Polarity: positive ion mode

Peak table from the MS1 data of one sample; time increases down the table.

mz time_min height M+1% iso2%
100.012 11.40 1.0e1 - -
412.213 11.41 5.7e1 - -
1024.601 11.42 3.5e1 - -
413.230 11.42 2.2e1 - -
261.230 11.43 9.4e1 - -
113.967 11.43 6.1e1 - -
287.636 11.43 3.5e1 - -
702.400 11.43 2.1e1 - -
528.251 11.44 6.4e1 - -
544.298 11.44 4.3e1 - -
559.170 11.44 4.0e1 - -
355.292 11.44 3.5e1 - -
184.990 11.44 3.0e1 - -
1058.653 11.44 3.0e1 - -
111.518 11.45 3.1e1 - -
115.966 11.45 2.9e1 - -
1139.502 11.45 1.8e1 - -
401.291 11.45 1.4e1 - -
497.316 11.46 9.9e1 - -
558.179 11.46 5.9e1 - -
1010.525 11.46 3.9e1 - -
259.214 11.46 3.4e1 - -
1052.637 11.47 9.6e1 - -
541.282 11.47 1.5e1 - -
560.391 11.48 4.2e1 - -
1076.520 11.48 2.0e1 - -
1004.593 11.48 1.1e1 - -
534.380 11.48 1.1e1 - -
275.210 11.49 2.9e1 - -
130.970 11.49 2.8e1 - -
1057.669 11.49 1.8e1 - -
610.224 11.49 1.7e1 - -
100.509 11.50 3.6e1 - -
460.284 11.50 3.0e1 - -
628.208 11.50 1.2e1 - -
338.327 11.50 1.0e1 - -
511.257 11.51 7.8e1 - -
113.018 11.52 1.7e1 - -
229.046 11.52 1.7e1 - -
623.266 11.52 1.3e1 - -
488.254 11.53 7.2e1 - -
262.229 11.53 2.6e1 - -
128.958 11.53 3.3e1 - -
523.294 11.54 1.1e2 - -
701.388 11.54 5.1e1 45 -
100.015 11.54 1.2e1 - -
471.235 11.55 8.0e1 - -
507.280 11.55 7.6e1 - -
338.278 11.55 1.9e1 - -
633.211 11.56 7.9e1 - -
640.208 11.57 9.1e0 - -
1051.666 11.58 5.6e1 - -
1115.582 11.58 7.1e0 - -
336.268 11.58 8.8e1 - -
159.969 11.58 1.0e1 - -
480.302 11.59 5.1e1 - -
511.255 11.59 3.7e1 - -
243.211 11.59 2.6e1 - -
275.212 11.59 2.3e1 - -
413.219 11.59 1.5e1 - -
291.244 11.59 1.0e1 - -
641.278 11.59 8.5e0 - -
677.390 11.61 2.8e1 - -
115.967 11.61 2.5e1 - -
114.074 11.61 1.0e1 - -
523.301 11.62 9.9e1 - -
453.264 11.62 9.1e0 - -
601.270 11.63 1.0e2 - -
521.705 11.63 9.4e0 - -
635.209 11.64 1.2e2 40 -
580.292 11.64 1.2e2 - -
529.264 11.64 6.8e1 - -
637.217 11.64 5.6e1 - -
543.312 11.64 3.7e1 - -
488.249 11.64 6.3e1 - -
634.229 11.64 3.5e1 - -
982.540 11.64 1.9e1 - -
527.240 11.65 9.5e1 - -
139.993 11.65 5.0e1 - -
547.376 11.65 3.1e1 - -
145.965 11.65 1.1e1 - -
540.756 11.65 9.2e0 - -
633.204 11.66 8.9e1 - -
141.965 11.66 6.1e1 - -
632.209 11.66 5.8e1 - -
562.318 11.67 1.9e1 - -
101.011 11.67 7.1e0 - -
542.329 11.68 9.8e1 - -
259.210 11.69 3.2e1 - -
111.520 11.69 2.8e1 - -
115.967 11.69 2.2e1 - -
539.738 11.69 5.1e0 - -
578.225 11.69 1.1e1 - -
281.077 11.69 6.3e0 - -
529.266 11.70 8.1e1 - -
262.231 11.70 2.3e1 - -
117.968 11.70 1.5e1 - -
165.994 11.70 1.3e1 - -
619.279 11.71 5.6e1 - -
1011.539 11.71 1.6e1 - -
158.970 11.72 6.3e1 - -
431.195 11.72 2.3e1 - -
620.254 11.72 2.0e1 - -
329.274 11.72 1.0e1 - -
141.960 11.73 4.9e1 - -
496.348 11.74 9.1e1 - -
532.365 11.74 9.0e1 - -
580.297 11.74 5.7e1 - -
110.024 11.74 3.4e1 - -
113.014 11.74 2.2e1 - -
138.982 11.74 1.0e1 - -
156.989 11.75 1.5e1 - -
505.248 11.75 4.1e1 - -
100.509 11.76 3.4e1 - -
128.954 11.76 3.3e1 - -
473.157 11.76 1.8e1 - -
471.139 11.76 1.5e1 - -
533.361 11.77 4.2e1 - -
632.205 11.77 1.3e1 - -
282.110 11.77 1.1e1 - -
141.000 11.78 2.8e1 - -
558.169 11.80 3.3e1 - -
561.154 11.80 2.5e1 - -
572.463 11.80 1.6e1 - -
527.238 11.81 9.7e1 - -
186.972 11.81 4.4e1 - -
580.296 11.81 4.0e1 - -
111.523 11.81 3.6e1 - -
488.262 11.82 6.7e1 - -
184.995 11.82 4.3e1 - -
598.328 11.82 3.1e1 - -
557.216 11.82 8.1e0 - -
494.305 11.82 7.1e0 - -
507.277 11.83 6.9e1 - -
100.014 11.83 1.4e1 - -
529.269 11.84 9.4e1 - -
165.988 11.84 1.9e1 - -
142.999 11.84 1.3e1 - -
140.988 11.85 1.6e1 - -
909.482 11.85 1.3e1 - -
144.986 11.85 1.2e1 - -
633.217 11.86 2.3e1 - -
130.973 11.86 2.4e1 - -
470.114 11.86 7.3e0 - -
619.298 11.87 6.0e1 39 -
269.207 11.87 2.9e1 - -
597.319 11.88 8.6e1 - -
322.308 11.88 3.1e1 - -
511.399 11.88 1.8e1 - -
555.422 11.90 1.1e1 - -
1028.550 11.90 8.1e0 - -
245.885 11.90 5.1e0 - -
154.971 11.91 1.7e1 - -
117.961 11.91 1.3e1 - -
467.366 11.92 3.6e1 - -
455.215 11.92 3.6e1 - -
353.286 11.92 2.0e1 - -
460.349 11.92 1.6e1 - -
402.297 11.93 6.6e1 - -
111.526 11.93 3.5e1 - -
291.261 11.94 6.0e1 - -
485.397 11.94 4.3e1 - -
115.967 11.94 3.5e1 - -
865.480 11.94 8.9e0 - -
402.305 11.95 7.5e1 - -
366.328 11.95 6.6e1 - -
108.967 11.95 7.1e0 - -
528.416 11.96 7.6e1 - -
423.338 11.96 6.5e1 - -
459.340 11.96 5.6e1 - -
349.308 11.96 3.4e1 - -
416.276 11.96 1.9e1 - -
102.505 11.96 3.8e0 - -
572.464 11.97 3.7e1 - -
128.954 11.97 3.6e1 - -
468.378 11.97 2.2e1 - -
620.297 11.97 2.2e1 - -
100.015 11.97 1.2e1 - -
358.277 11.98 6.3e1 - -
113.968 11.99 5.3e1 - -
507.289 11.99 3.5e1 - -
314.246 11.99 3.0e1 - -
165.987 11.99 2.5e1 - -
130.974 11.99 2.4e1 - -
522.286 12.01 1.2e2 44 -
597.310 12.01 8.2e1 - -
529.263 12.01 3.1e1 - -
653.201 12.01 1.3e1 - -
336.283 12.02 1.1e2 - -
619.286 12.02 5.1e1 - -
184.997 12.02 4.3e1 - -
424.351 12.02 3.4e1 - -
396.338 12.02 1.1e2 - -
423.339 12.02 6.2e1 - -
186.973 12.02 3.7e1 - -
529.426 12.02 2.6e1 - -
139.993 12.03 5.8e1 - -
703.405 12.03 2.6e1 - -
113.022 12.03 2.0e1 - -
223.995 12.03 2.0e1 - -
528.188 12.03 1.1e1 - -
500.402 12.03 5.1e0 - -
518.324 12.04 5.4e1 - -
331.290 12.04 1.3e1 - -
459.333 12.05 4.5e1 - -
141.958 12.05 3.5e1 - -
117.967 12.05 1.5e1 - -
113.965 12.06 4.4e1 - -
467.366 12.06 3.1e1 - -
108.963 12.06 1.0e1 - -
183.968 12.06 6.1e0 - -
358.266 12.07 5.6e1 - -
498.377 12.08 9.4e1 - -
291.263 12.08 6.5e1 - -
424.359 12.08 3.1e1 - -
350.317 12.08 2.1e1 - -
137.961 12.08 1.4e1 - -
484.393 12.09 1.2e2 - -
338.288 12.09 4.6e1 - -
269.205 12.09 2.3e1 - -
397.337 12.10 2.0e1 - -
488.369 12.10 1.8e1 - -
117.958 12.10 1.2e1 - -
415.299 12.11 1.2e2 - -
572.446 12.11 4.3e1 - -
128.955 12.11 2.7e1 - -
530.268 12.11 1.0e1 - -
291.257 12.12 5.6e1 - -
100.510 12.12 4.9e1 - -
158.969 12.13 5.9e1 - -
240.103 12.13 2.0e1 - -
499.152 12.13 7.1e0 - -
380.325 12.13 5.4e1 - -
533.372 12.13 4.6e1 - -
125.970 12.13 1.7e1 - -
111.977 12.13 9.4e0 - -
480.322 12.14 3.1e1 - -
528.424 12.15 6.4e1 - -
111.523 12.15 3.9e1 - -
441.374 12.16 4.8e1 - -
145.955 12.16 2.3e1 - -
137.967 12.16 1.6e1 - -
126.974 12.16 9.1e0 - -
108.965 12.16 8.4e0 - -
141.969 12.17 7.6e1 - -
380.334 12.18 5.9e1 - -
110.020 12.18 4.4e1 - -
532.383 12.18 1.6e1 - -
410.356 12.19 7.1e1 - -
327.258 12.19 6.9e1 - -
128.954 12.19 2.5e1 - -
153.965 12.19 1.0e1 - -
379.310 12.19 1.3e2 - -
371.285 12.19 1.2e2 - -
415.308 12.19 1.1e2 - -
100.506 12.19 4.7e1 - -
309.228 12.19 1.1e1 - -
113.964 12.20 4.8e1 - -
397.341 12.20 2.7e1 - -
351.328 12.20 6.9e0 - -
576.409 12.21 1.7e1 - -
433.245 12.22 1.0e2 - -
449.291 12.22 3.0e1 - -
112.521 12.22 2.2e1 - -
179.001 12.22 1.9e1 - -
117.965 12.22 1.4e1 - -
139.995 12.23 6.8e1 - -
508.280 12.23 1.4e1 - -
539.319 12.24 8.1e0 - -
182.976 12.24 5.3e1 - -
393.320 12.24 3.3e1 - -
380.335 12.25 1.9e1 - -
145.962 12.25 1.7e1 - -
100.011 12.25 1.6e1 - -
125.962 12.25 7.8e0 - -
459.345 12.26 4.4e1 - -
102.510 12.27 1.3e1 - -
108.961 12.27 9.1e0 - -
139.991 12.28 6.3e1 - -
101.067 12.28 1.6e1 - -
497.763 12.28 7.4e0 - -
115.970 12.29 3.4e1 - -
261.234 12.29 2.7e1 - -
130.973 12.29 1.9e1 - -
169.975 12.29 1.1e1 - -
555.289 12.29 6.1e0 - -
184.993 12.30 5.7e1 - -
111.522 12.30 3.9e1 - -
124.971 12.30 9.1e0 - -
113.969 12.33 4.6e1 - -
480.316 12.34 6.9e1 - -
433.243 12.34 5.1e1 - -
481.331 12.34 2.3e1 - -
487.179 12.34 1.2e1 - -
140.996 12.35 3.0e1 - -
464.237 12.35 5.1e0 - -
579.298 12.35 6.9e1 - -
112.519 12.35 3.2e1 - -
140.958 12.35 2.4e1 - -
100.016 12.35 1.3e1 - -
486.168 12.35 8.8e0 - -
349.304 12.36 2.5e1 - -
101.005 12.36 7.1e0 - -
143.965 12.38 4.3e1 - -
142.986 12.38 1.9e1 - -
126.969 12.38 1.1e1 - -
524.362 12.39 4.2e1 - -
579.306 12.40 6.3e1 - -
258.908 12.40 1.1e1 - -
434.234 12.41 9.2e0 - -
223.994 12.42 3.6e1 - -
114.964 12.42 5.0e0 - -
539.394 12.43 2.3e1 - -
109.980 12.43 6.1e0 - -
284.915 12.44 8.5e0 - -
139.995 12.46 8.1e1 - -
480.323 12.46 5.5e1 - -
165.994 12.46 2.7e1 - -
108.967 12.46 9.3e0 - -
481.317 12.47 1.8e1 - -
144.991 12.47 1.1e1 - -
124.954 12.49 8.7e0 - -
114.018 12.50 1.1e1 - -
113.969 12.51 4.3e1 - -
471.139 12.51 7.1e0 - -
125.959 12.51 7.1e0 - -
703.421 12.51 1.6e1 - -
159.972 12.51 9.1e0 - -
113.014 12.53 2.5e1 - -
151.987 12.53 9.8e0 - -
101.001 12.53 5.1e0 - -
335.265 12.54 8.2e1 - -
141.967 12.54 6.6e1 - -
561.406 12.54 2.7e1 - -
144.993 12.54 1.3e1 - -
480.313 12.55 6.3e1 - -
153.979 12.56 1.6e1 - -
112.963 12.56 1.1e1 - -
579.291 12.57 6.9e1 - -
546.327 12.57 1.8e1 - -
100.011 12.57 1.8e1 - -
649.460 12.57 5.1e0 - -
102.509 12.58 6.1e0 - -
513.432 12.59 2.1e1 - -
517.379 12.60 6.6e1 - -
580.320 12.60 3.4e1 - -
149.995 12.60 1.5e1 - -
139.994 12.61 8.3e1 - -
597.314 12.61 2.6e1 - -
423.307 12.61 7.1e0 - -
224.987 12.62 4.1e0 - -
113.964 12.63 4.5e1 - -
165.988 12.63 2.8e1 - -
142.985 12.64 2.1e1 - -
149.035 12.65 2.6e1 - -
619.278 12.65 1.8e1 - -
101.071 12.65 1.5e1 - -
284.913 12.65 1.3e1 - -
101.504 12.65 6.1e0 - -
115.964 12.66 3.3e1 - -
196.008 12.66 1.6e1 - -
588.365 12.66 1.6e1 - -
110.976 12.66 5.4e0 - -
141.962 12.68 4.3e1 - -
126.967 12.68 1.2e1 - -
327.259 12.68 9.3e0 - -
138.972 12.68 1.0e1 - -
114.017 12.68 8.1e0 - -
241.895 12.69 2.9e1 - -
137.971 12.70 2.3e1 - -
473.351 12.71 1.1e2 - -
113.018 12.71 2.8e1 - -
507.290 12.71 1.5e1 - -
475.354 12.71 7.1e0 - -
113.518 12.71 4.1e0 - -
140.954 12.73 2.3e1 - -
171.155 12.73 5.1e0 - -
101.962 12.73 5.1e0 - -
143.968 12.73 5.4e1 - -
112.524 12.73 2.8e1 - -
580.313 12.73 9.1e0 - -
102.032 12.73 9.1e0 - -
385.305 12.74 8.0e1 - -
513.399 12.74 1.2e1 - -
100.510 12.75 6.1e1 - -
108.964 12.75 1.2e1 - -
109.959 12.75 4.2e0 - -
158.966 12.76 5.0e1 - -
243.890 12.77 2.1e1 - -
142.997 12.77 1.4e1 - -
495.384 12.77 1.1e1 - -
415.206 12.77 1.1e1 - -
339.144 12.77 6.1e0 - -
271.917 12.77 4.1e0 - -
165.990 12.78 2.9e1 - -
507.280 12.78 1.3e1 - -
155.994 12.78 1.0e1 - -
517.384 12.79 3.5e1 - -
141.965 12.79 6.6e1 - -
186.980 12.79 4.4e1 - -
